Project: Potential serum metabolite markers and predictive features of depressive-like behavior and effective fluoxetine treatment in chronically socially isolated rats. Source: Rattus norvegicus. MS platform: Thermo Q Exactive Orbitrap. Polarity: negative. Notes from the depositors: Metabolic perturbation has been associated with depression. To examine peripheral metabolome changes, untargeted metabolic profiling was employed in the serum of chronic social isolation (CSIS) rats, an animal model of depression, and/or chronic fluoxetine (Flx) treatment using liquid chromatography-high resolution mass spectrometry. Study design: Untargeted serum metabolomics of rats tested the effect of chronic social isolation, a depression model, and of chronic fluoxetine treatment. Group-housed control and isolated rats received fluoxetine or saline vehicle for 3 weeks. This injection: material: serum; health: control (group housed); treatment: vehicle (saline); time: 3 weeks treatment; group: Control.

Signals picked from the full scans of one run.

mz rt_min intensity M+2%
134.896 0.14 2.4e5 -
92.035 0.25 1.6e5 -
61.990 0.49 1.2e4 -
137.026 0.49 1.2e4 -
94.926 0.55 6.2e4 -
89.022 0.55 5.5e4 -
89.047 0.61 1.4e4 -
91.004 0.67 2.8e5 -
125.930 0.67 2.8e4 -
110.977 0.90 2.3e5 -
96.959 0.90 1.5e5 -
250.145 0.90 6.2e4 -
240.979 0.90 4.2e4 -
138.861 0.90 2.0e4 -
359.223 0.96 5.1e5 -
475.307 0.96 4.1e5 -
321.244 0.96 2.8e5 -
293.212 0.96 2.0e5 -
162.983 0.96 1.6e5 -
379.215 0.96 1.6e5 -
155.072 0.96 9.6e4 -
283.191 0.96 9.3e4 -
169.161 0.96 8.0e4 -
179.036 1.01 4.9e5 -
121.031 1.01 4.4e5 -
132.869 1.01 4.4e5 -
245.013 1.01 4.2e5 -
187.135 1.01 4.2e5 -
115.041 1.01 4.1e5 -
201.057 1.01 3.6e5 -
86.000 1.01 3.3e5 -
158.083 1.01 3.1e5 -
167.072 1.01 2.6e5 -
179.072 1.01 2.5e5 -
231.932 1.01 2.5e5 -
183.103 1.01 2.3e5 -
477.323 1.01 2.1e5 -
255.160 1.01 2.1e5 -
169.088 1.01 2.0e5 -
185.083 1.01 1.7e5 -
195.103 1.01 1.6e5 -
253.145 1.01 1.4e5 -
237.114 1.01 1.4e5 -
387.194 1.01 1.2e5 -
161.047 1.01 1.1e5 -
141.093 1.01 1.0e5 -
139.114 1.01 1.0e5 -
269.176 1.01 8.3e4 -
389.270 1.01 7.5e4 -
161.024 1.01 7.4e4 -
122.026 1.01 7.0e4 -
173.046 1.01 6.0e4 -
291.066 1.07 5.7e5 -
160.843 1.07 5.6e5 -
162.840 1.07 5.3e5 -
87.009 1.07 4.9e5 -
885.550 1.07 3.7e5 -
66.010 1.07 3.6e5 -
118.905 1.07 3.2e5 -
116.909 1.07 3.0e5 -
92.035 1.07 2.8e5 -
128.934 1.07 2.1e5 -
75.009 1.07 1.5e5 -
135.972 1.07 1.5e5 -
96.010 1.13 2.7e5 -
256.065 1.13 1.7e5 -
183.005 1.13 1.4e5 -
146.967 1.13 1.2e5 -
115.922 1.13 1.2e5 -
254.080 1.13 6.4e4 -
204.125 1.13 5.8e4 -
240.101 1.13 2.6e4 -
218.104 1.18 4.2e5 -
281.099 1.18 9.6e4 -
181.088 1.24 5.5e5 -
185.083 1.24 2.6e5 -
398.218 1.24 2.0e5 -
371.199 1.24 1.8e5 -
137.098 1.24 8.8e4 -
261.044 1.24 3.9e4 -
94.006 1.24 2.0e4 -
118.017 1.24 1.7e4 -
103.041 1.30 4.1e5 -
179.072 1.30 2.7e5 -
299.259 1.30 2.1e5 -
171.067 1.30 2.1e5 -
215.130 1.30 2.0e5 -
116.930 1.30 1.9e5 -
183.103 1.30 1.6e5 -
227.129 1.30 1.5e5 -
233.013 1.30 9.2e4 -
125.930 1.30 8.8e4 -
237.114 1.30 6.0e4 -
208.066 1.30 4.9e4 -
235.029 1.30 4.9e4 -
253.145 1.30 4.6e4 -
82.030 1.30 2.7e4 -
62.985 1.30 1.6e4 -
109.042 1.30 1.4e4 -
156.998 1.30 1.4e4 -
